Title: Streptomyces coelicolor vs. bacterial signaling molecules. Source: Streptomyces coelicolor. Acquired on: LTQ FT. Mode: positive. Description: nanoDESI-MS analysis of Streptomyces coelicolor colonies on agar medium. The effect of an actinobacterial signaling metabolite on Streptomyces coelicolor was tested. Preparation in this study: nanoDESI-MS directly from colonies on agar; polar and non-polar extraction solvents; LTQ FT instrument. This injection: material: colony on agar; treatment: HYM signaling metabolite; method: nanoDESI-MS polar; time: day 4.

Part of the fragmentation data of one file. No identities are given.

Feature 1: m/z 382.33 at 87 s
190.92  39, 320.96  30, 350.26  50, 353.31  42, 363.08  37
364.07  80, 365.12  99, 366.10  100, 367.21  70, 368.33  18

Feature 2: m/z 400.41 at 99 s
250.04  100, 251.05  24, 286.18  17, 298.02  42, 371.19  10
381.13  42, 382.12  91, 383.11  34, 384.14  18, 391.86  12

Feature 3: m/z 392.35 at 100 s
174.96  22, 230.11  20, 238.07  23, 239.04  19, 252.06  41
253.08  24, 295.11  44, 360.20  17, 377.21  100, 378.16  30

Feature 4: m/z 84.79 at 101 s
55.84  52, 56.76  100, 66.89  24

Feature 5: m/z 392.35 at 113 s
174.99  25, 230.15  19, 238.05  21, 239.07  15, 252.05  38
253.10  20, 295.15  40, 360.22  15, 377.20  100, 378.21  25

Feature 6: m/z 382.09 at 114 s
350.32  66, 351.20  31, 353.19  49, 354.11  41, 363.18  58
364.13  74, 365.24  82, 366.19  100, 367.23  91, 368.17  39

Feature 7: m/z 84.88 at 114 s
55.82  34, 56.76  100, 66.81  29

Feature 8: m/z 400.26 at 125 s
246.00  6, 250.02  100, 251.01  12, 270.05  7, 286.24  8
298.04  50, 381.13  35, 382.04  87, 383.11  17, 390.95  10

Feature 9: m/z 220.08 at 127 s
116.99  23, 132.91  24, 158.92  100, 160.83  23, 176.02  78
177.01  61, 192.09  21, 200.96  66, 201.90  77, 203.01  63

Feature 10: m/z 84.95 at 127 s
55.79  49, 56.77  100, 66.16  4, 66.92  30

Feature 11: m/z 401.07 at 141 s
208.96  12, 250.16  20, 251.09  32, 299.12  18, 356.19  12
357.25  14, 382.11  100, 383.03  84, 383.96  31, 391.75  19

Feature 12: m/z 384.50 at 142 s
192.08  7, 229.89  23, 241.10  7, 340.10  6, 351.27  21
365.06  59, 366.03  100, 367.08  25, 368.29  40, 374.64  7

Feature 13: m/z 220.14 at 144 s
116.93  23, 149.04  20, 158.87  100, 176.00  58, 176.91  52
190.97  20, 192.10  16, 201.04  82, 202.07  66, 203.03  72

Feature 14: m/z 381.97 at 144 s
191.02  36, 350.29  75, 351.25  44, 353.29  44, 363.11  75
364.17  93, 365.24  95, 366.10  86, 367.06  100, 368.28  35

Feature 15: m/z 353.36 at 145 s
130.86  8, 145.86  11, 197.32  33, 212.18  5, 286.28  40
312.23  10, 313.31  12, 322.53  26, 334.96  51, 336.13  100

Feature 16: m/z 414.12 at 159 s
207.04  9, 223.02  10, 301.06  100, 367.13  14, 381.33  36
384.76  15, 395.15  60, 396.19  21, 397.16  8, 398.24  61

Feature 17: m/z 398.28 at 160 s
161.10  17, 207.02  26, 251.30  13, 352.21  19, 353.23  26
369.27  93, 379.23  100, 380.20  96, 381.23  24, 382.19  71

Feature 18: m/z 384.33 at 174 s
202.99  10, 229.26  16, 229.95  22, 254.04  8, 340.24  18
351.23  14, 365.15  100, 366.07  83, 367.13  47, 368.17  32

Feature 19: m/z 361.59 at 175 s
213.90  43, 281.00  75, 303.13  56, 304.22  65, 316.93  27
318.24  28, 342.20  22, 343.05  100, 344.08  46, 351.80  24

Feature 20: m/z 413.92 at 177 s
301.19  100, 353.23  12, 367.03  14, 381.24  70, 385.06  12
395.17  50, 396.20  25, 397.17  12, 398.26  99, 403.83  12

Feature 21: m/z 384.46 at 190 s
203.04  30, 203.99  18, 324.00  18, 338.33  17, 339.22  21
364.97  78, 366.04  100, 367.06  57, 368.22  37, 374.64  27

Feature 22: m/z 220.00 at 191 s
116.93  22, 158.84  100, 175.98  44, 177.01  39, 177.82  25
178.94  20, 188.88  16, 201.04  40, 202.08  41, 203.12  47

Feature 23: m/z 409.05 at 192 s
250.13  3, 255.07  5, 376.22  12, 377.25  6, 378.22  71
379.24  6, 382.29  5, 392.28  8, 393.30  6, 395.24  100

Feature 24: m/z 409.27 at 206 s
221.04  12, 250.13  23, 266.09  20, 362.25  12, 376.21  100
377.24  28, 378.25  37, 392.32  11, 393.21  13, 395.22  46

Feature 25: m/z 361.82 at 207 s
214.01  36, 292.94  90, 300.24  22, 301.05  23, 303.14  52
304.12  76, 305.18  25, 318.24  32, 343.02  100, 344.17  59

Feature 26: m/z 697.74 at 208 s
360.32  100, 551.82  17, 560.86  30, 628.77  25, 633.87  9
650.75  50, 653.23  16, 678.96  53, 679.53  30, 680.23  50

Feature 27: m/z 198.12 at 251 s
123.05  7, 137.84  38, 154.00  98, 154.90  25, 168.06  6
168.98  33, 169.95  12, 178.95  24, 180.11  18, 180.93  100

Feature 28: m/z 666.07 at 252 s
523.17  100, 538.11  26, 550.31  26, 567.25  25, 590.21  33
605.28  81, 606.30  31, 619.26  59, 647.19  95, 648.24  44

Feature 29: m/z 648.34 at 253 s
338.15  13, 423.19  14, 437.09  19, 465.11  70, 480.15  100
481.13  21, 505.10  25, 603.33  17, 604.17  13, 629.24  18

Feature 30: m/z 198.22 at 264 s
137.83  34, 152.01  7, 153.99  88, 154.91  20, 168.06  6
168.97  34, 169.89  5, 178.84  12, 179.95  20, 180.90  100
